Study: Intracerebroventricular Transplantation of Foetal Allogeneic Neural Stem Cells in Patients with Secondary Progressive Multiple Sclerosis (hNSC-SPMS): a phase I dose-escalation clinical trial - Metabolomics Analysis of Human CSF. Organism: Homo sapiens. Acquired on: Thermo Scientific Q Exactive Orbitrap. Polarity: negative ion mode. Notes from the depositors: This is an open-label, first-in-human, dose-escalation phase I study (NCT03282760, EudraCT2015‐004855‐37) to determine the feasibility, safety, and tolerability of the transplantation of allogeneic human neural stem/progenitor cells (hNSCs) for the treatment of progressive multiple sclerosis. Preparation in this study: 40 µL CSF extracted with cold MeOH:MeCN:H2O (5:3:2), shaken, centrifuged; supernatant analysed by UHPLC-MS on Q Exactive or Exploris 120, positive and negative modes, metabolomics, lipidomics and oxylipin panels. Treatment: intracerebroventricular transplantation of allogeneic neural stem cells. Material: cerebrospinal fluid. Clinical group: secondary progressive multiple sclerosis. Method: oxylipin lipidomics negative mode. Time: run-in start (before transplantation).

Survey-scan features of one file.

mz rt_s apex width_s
274.1045 47 4.7e4 6
562.7841 47 4.2e4 2
115.0023 47 3.9e4 3
135.8935 47 2.7e5 3
154.8676 47 2.7e5 2
157.8616 47 2.4e5 3
132.8989 47 1.2e5 3
306.7622 47 1.1e5 5
151.8729 47 9.5e4 2
554.5734 47 8.2e4 4
118.9256 47 7.0e4 5
318.7454 47 6.8e4 4
614.5297 47 6.4e4 3
290.0880 47 5.9e4 4
380.6982 47 5.9e4 3
308.7594 47 5.8e4 4
378.7009 47 5.3e4 4
159.8442 47 5.2e4 4
482.6356 47 5.1e4 2
420.6823 47 4.9e4 3
259.8949 47 4.6e4 4
422.6793 47 4.6e4 4
581.6700 47 4.6e4 4
529.7024 47 4.1e4 3
308.0987 47 2.7e5 5
195.0503 47 2.3e5 11
264.7809 47 2.2e5 5
175.8387 47 2.1e5 3
173.8417 47 2.0e5 3
250.9542 47 1.7e5 5
156.8647 47 1.5e5 2
199.5078 47 1.4e5 3
137.8906 47 1.1e5 3
585.6639 47 8.2e4 4
583.6668 47 8.1e4 3
436.6595 47 7.6e4 4
178.8328 47 7.5e4 2
338.7147 47 7.3e4 5
498.6119 47 7.2e4 3
266.7782 47 7.0e4 3
114.9327 47 6.8e4 6
552.5766 47 5.8e4 3
204.8247 47 5.4e4 4
324.7364 47 5.2e4 3
139.0501 47 4.6e4 5
228.8130 47 4.5e4 3
494.6182 47 4.3e4 3
700.6494 47 4.3e4 3
406.6830 47 4.2e4 3
366.7175 47 3.0e4 1
196.0960 48 3.0e5 2
262.7839 48 3.0e5 5
197.5198 48 2.4e5 2
260.7868 48 2.1e5 5
195.5272 48 1.9e5 2
200.0986 48 1.7e5 2
320.7424 48 1.2e5 5
322.7396 48 1.1e5 4
170.8467 48 1.0e5 3
465.7524 48 9.4e4 3
527.7051 48 9.0e4 4
438.6566 48 8.6e4 4
526.7734 48 7.8e4 4
346.7276 48 7.7e4 6
368.8610 48 6.2e4 5
252.9512 48 6.2e4 4
177.8590 48 6.0e4 4
455.7808 48 5.9e4 5
226.8158 48 5.8e4 5
440.6539 48 5.6e4 4
224.8187 48 5.5e4 4
297.9184 48 5.2e4 4
161.0538 48 4.8e4 2
202.1006 48 4.3e4 2
117.9273 48 2.0e5 6
166.8351 48 1.6e5 5
199.5116 48 1.3e5 2
468.8149 48 8.4e4 4
467.7494 48 8.0e4 4
177.8359 48 7.5e4 2
105.0179 48 7.0e4 4
524.7766 48 7.0e4 3
395.8249 48 6.8e4 5
556.5710 48 6.7e4 4
398.6947 48 6.2e4 5
302.7679 48 5.8e4 4
642.6911 48 5.4e4 3
146.0447 48 5.3e4 5
340.7117 48 5.0e4 5
586.7294 48 5.0e4 3
211.0007 48 4.7e4 3
184.9035 48 4.2e4 9
163.0547 48 4.2e4 2
148.8902 48 3.8e4 3
167.8333 48 3.0e5 7
197.5156 48 2.9e5 2
195.5231 48 2.5e5 2
148.8627 48 2.0e5 6
351.8612 48 1.3e5 6
168.8312 48 1.2e5 6
525.7080 48 1.2e5 4
410.8562 48 9.2e4 3
523.7109 48 8.9e4 3
584.7324 48 6.6e4 5
108.9005 48 5.6e4 4
528.7707 48 5.6e4 4
140.0107 48 5.5e4 14
355.8552 48 5.5e4 4
178.8578 48 5.4e4 5
469.7463 48 5.3e4 3
202.8275 48 4.1e4 4
407.7939 48 4.1e4 2
341.7102 48 4.0e4 3
353.8583 49 1.3e5 5
147.9372 49 1.1e5 5
350.9007 49 9.0e4 4
397.8220 49 7.0e4 5
366.0572 49 6.6e4 4
386.8774 49 6.4e4 4
168.8489 49 5.0e4 4
352.8977 49 5.0e4 3
169.8332 49 4.9e4 2
644.6885 49 4.7e4 3
350.7861 49 4.0e4 4
142.8747 49 4.0e4 5
330.8011 49 3.8e4 3
470.8119 49 3.8e4 3
149.9344 49 3.2e4 3
408.8593 49 9.5e4 4
330.9158 49 8.7e4 5
466.8177 49 6.2e4 4
224.0314 49 5.8e4 4
337.8667 49 5.7e4 5
453.7840 49 5.5e4 4
319.8785 49 5.4e4 5
375.8139 49 3.8e4 5
317.8814 49 2.7e5 5
328.9189 49 1.4e5 5
253.8605 49 7.7e4 3
388.8744 49 6.5e4 4
292.8274 49 6.4e4 4
218.8523 49 6.3e4 2
185.8936 49 4.0e4 3
219.8626 49 3.6e4 3
214.8834 49 2.4e4 3
235.9179 50 2.1e5 11
163.8458 50 1.5e5 4
171.0056 50 1.3e5 15
315.8586 50 8.9e4 6
277.9123 50 7.8e4 6
237.9149 50 7.8e4 10
251.8633 50 7.5e4 3
154.9176 50 6.9e4 6
317.8558 50 6.6e4 4
216.8550 50 5.6e4 2
339.7130 50 4.5e4 3
143.8640 50 4.5e4 4
352.7829 50 4.1e4 3
339.8634 50 4.0e4 5
228.9646 50 3.5e4 4
313.8891 50 3.3e4 2
257.8369 50 3.2e4 2
280.8268 50 3.1e4 3
171.8305 50 3.1e4 2
156.9147 50 2.9e4 2
126.8724 50 2.5e4 3
161.8488 50 1.6e5 4
209.8333 50 1.4e5 4
181.8381 50 1.3e5 5
129.8660 50 1.2e5 6
141.8669 50 6.9e4 6
182.9064 50 6.3e4 9
234.8687 50 5.7e4 5
294.8243 50 5.6e4 5
175.8486 50 2.4e4 3
159.8776 50 1.0e5 5
275.9574 50 6.9e4 9
123.8766 50 6.7e4 6
280.9111 50 5.6e4 10
236.8650 50 3.9e4 3
128.8768 50 3.9e4 3
212.8862 50 3.4e4 4
187.8907 50 3.2e4 2
328.8041 50 2.1e4 2
695.9772 50 2.0e4 2
288.8586 51 4.1e4 2
218.8737 51 3.8e4 3
198.8888 51 3.3e4 3
286.8616 51 3.2e4 3
228.9027 51 3.1e4 2
621.9579 51 3.0e4 2
200.8858 51 2.3e4 2
241.1806 51 2.3e4 2
243.7903 51 2.0e4 2
161.8747 51 6.6e4 5
241.7931 51 3.9e4 3
585.9810 51 3.5e4 2
587.9782 51 3.5e4 2
296.8903 51 3.2e4 2
623.9550 51 3.1e4 2
697.9742 51 2.7e4 2
361.8454 51 2.4e4 3
660.0000 51 2.0e4 2
126.8798 51 5.6e4 3
199.8730 51 4.7e4 2
187.8729 51 3.9e4 2
221.8341 51 3.6e4 2
164.9264 51 3.2e4 2
201.8699 51 3.0e4 2
132.9662 52 9.8e4 2
159.8591 52 6.2e4 4
290.9399 52 2.0e4 2
217.9516 52 7.0e4 2
151.0252 53 3.1e5 2
215.8862 53 3.1e5 3
285.0730 53 2.8e5 2
187.9772 53 2.1e5 2
119.0338 53 1.9e5 2
187.0217 53 1.6e5 3
267.0736 53 1.4e5 2
240.0494 53 1.3e5 2
133.0495 53 1.3e5 2
232.9756 53 1.3e5 2
243.0623 53 1.3e5 2
103.9189 53 1.2e5 59
279.0394 53 1.1e5 2
257.0759 53 8.0e4 3
124.8900 53 7.6e4 13
289.9740 53 5.6e4 2
237.0020 53 5.4e4 2
169.8985 53 4.2e4 4
267.9445 53 3.8e4 2
189.0399 53 3.1e5 2
333.9633 53 2.5e5 2
122.8930 53 2.4e5 12
132.8668 53 2.3e5 3
303.0837 53 2.3e5 2
129.0182 53 2.3e5 3
245.9832 53 2.1e5 2
242.0670 53 1.9e5 2
203.0137 53 1.9e5 2
365.1356 53 1.9e5 2
130.0863 53 1.8e5 2
199.9408 53 1.8e5 40
134.8641 53 1.8e5 3
203.0822 53 1.8e5 2
130.0499 53 1.7e5 2
202.0718 53 1.6e5 2
325.0656 53 1.6e5 2
260.0778 53 1.5e5 2
185.9933 53 1.5e5 2
551.1483 53 1.4e5 2
123.9009 53 1.3e5 15
173.0086 53 1.3e5 3
258.9968 53 1.3e5 2
313.0525 53 1.2e5 2
180.9167 53 1.2e5 3
243.9680 53 1.2e5 2
375.0260 53 1.2e5 2
218.1032 53 1.2e5 2
371.0107 53 1.1e5 2
160.0607 53 1.0e5 2
171.9461 53 1.0e5 3
252.9798 53 9.8e4 2
282.0597 53 9.4e4 2
208.9829 53 9.3e4 3
235.9736 53 8.9e4 2
269.9421 53 8.8e4 2
263.0087 53 8.3e4 2
197.0675 53 8.1e4 3
381.0395 53 7.5e4 2
180.0659 53 7.5e4 2
260.0237 53 7.2e4 2
136.8622 53 7.1e4 3
205.0348 53 6.8e4 2
415.9009 53 6.3e4 3
211.0834 53 6.3e4 3
318.9527 53 6.3e4 2
467.9588 53 6.0e4 2
222.0300 53 5.8e4 2
292.9430 53 5.7e4 2
114.9351 53 5.5e4 4
347.8852 53 5.4e4 2
335.9607 53 5.3e4 5
213.0014 53 5.1e4 13
347.9786 53 5.1e4 2
155.0453 53 5.1e4 19
142.0500 53 5.0e4 9
155.9507 53 4.9e4 2
144.0656 53 4.8e4 21
269.0880 53 4.6e4 2
134.0461 53 4.3e4 86
311.9554 53 4.2e4 2
457.9407 53 4.2e4 4
303.0337 53 4.0e4 2
116.0341 53 3.6e4 11
258.9584 53 3.5e4 2
167.0455 53 3.3e4 2
257.9000 53 3.0e4 6
199.0221 53 2.7e4 2
270.9606 53 2.8e5 5
181.9180 53 2.1e5 4
125.0345 53 1.8e5 62
413.9039 53 1.5e5 3
151.0503 53 1.3e5 69
137.0346 53 1.1e5 10
162.9949 53 1.1e5 3
139.0503 53 1.0e5 28
316.9556 53 9.9e4 2
166.0614 53 9.5e4 22
154.0613 53 8.6e4 22
272.9578 53 8.5e4 4
204.9412 53 8.3e4 3
326.9841 53 8.1e4 3
198.9243 53 8.1e4 5
180.0772 53 7.3e4 64
369.9608 53 6.9e4 4
322.8562 53 6.8e4 3
227.9047 53 6.7e4 2
320.8592 53 6.0e4 3
271.9397 53 5.9e4 3
325.0156 53 5.4e4 3
471.8626 53 5.3e4 3
262.9004 53 5.3e4 3
384.9427 53 5.0e4 2
206.9383 53 4.9e4 3
376.9113 53 4.8e4 2
423.9328 53 4.6e4 8
269.0259 53 4.6e4 3
438.9978 53 4.5e4 2
264.8975 53 4.5e4 2
337.0133 53 4.4e4 3
324.8535 53 4.4e4 3
273.0128 53 4.1e4 2
217.8950 53 4.0e4 3
374.9145 53 3.9e4 2
386.9400 53 3.7e4 2
332.8850 53 3.6e4 4
247.0438 53 3.6e4 2
394.9715 53 3.3e4 2
479.9227 53 2.9e4 2
139.0158 53 2.8e4 2
229.0691 54 2.2e5 3
171.0267 54 1.4e5 115
217.8836 54 8.5e4 6
154.9273 54 8.2e4 17
183.9152 54 7.4e4 4
248.9784 54 7.4e4 5
192.9355 54 6.1e4 4
182.9463 54 4.6e4 5
272.9294 54 4.2e4 3
330.8883 54 4.1e4 3
125.8913 54 4.0e4 15
148.9667 54 3.9e4 4
340.9167 54 3.7e4 3
210.9502 54 3.3e4 10
192.9169 54 3.1e4 7
129.0294 54 3.0e4 3
196.0723 54 2.9e4 7
208.9531 54 9.7e4 9
180.9202 54 8.0e4 4
113.0344 54 7.0e4 27
120.8985 54 5.5e4 5
282.9582 54 4.6e4 7
121.8963 54 4.1e4 5
182.9163 54 3.8e4 3
231.0885 54 3.2e4 33
224.9994 55 2.9e4 11
124.8934 55 2.6e4 3
227.0534 55 7.3e4 3
172.9980 55 7.2e4 3
128.8703 55 6.5e4 12
114.0184 55 3.7e4 65
127.0501 55 1.7e5 68
162.0664 55 1.2e5 66
119.0239 55 9.4e4 20
127.8725 55 5.3e4 11
130.8674 55 4.6e4 10
122.0237 55 3.4e4 8
183.0268 55 3.3e4 2
163.0507 55 3.2e4 5
350.9454 55 3.2e4 3
137.0458 55 2.8e4 7
218.8738 55 2.8e4 2
124.0505 56 1.9e5 69
149.0474 56 1.7e5 4
166.0502 56 1.6e5 3
134.8936 56 1.3e5 7
131.0351 56 1.3e5 10
175.0619 56 1.3e5 8
160.0508 56 9.9e4 8
147.0554 56 7.1e4 68
201.0774 56 6.8e4 23
146.0351 56 6.7e4 9
193.0726 56 5.0e4 7
142.0401 56 4.8e4 20
165.0773 56 4.2e4 22
136.0394 56 4.0e4 19
149.0347 56 4.0e4 16
314.8919 56 4.0e4 2
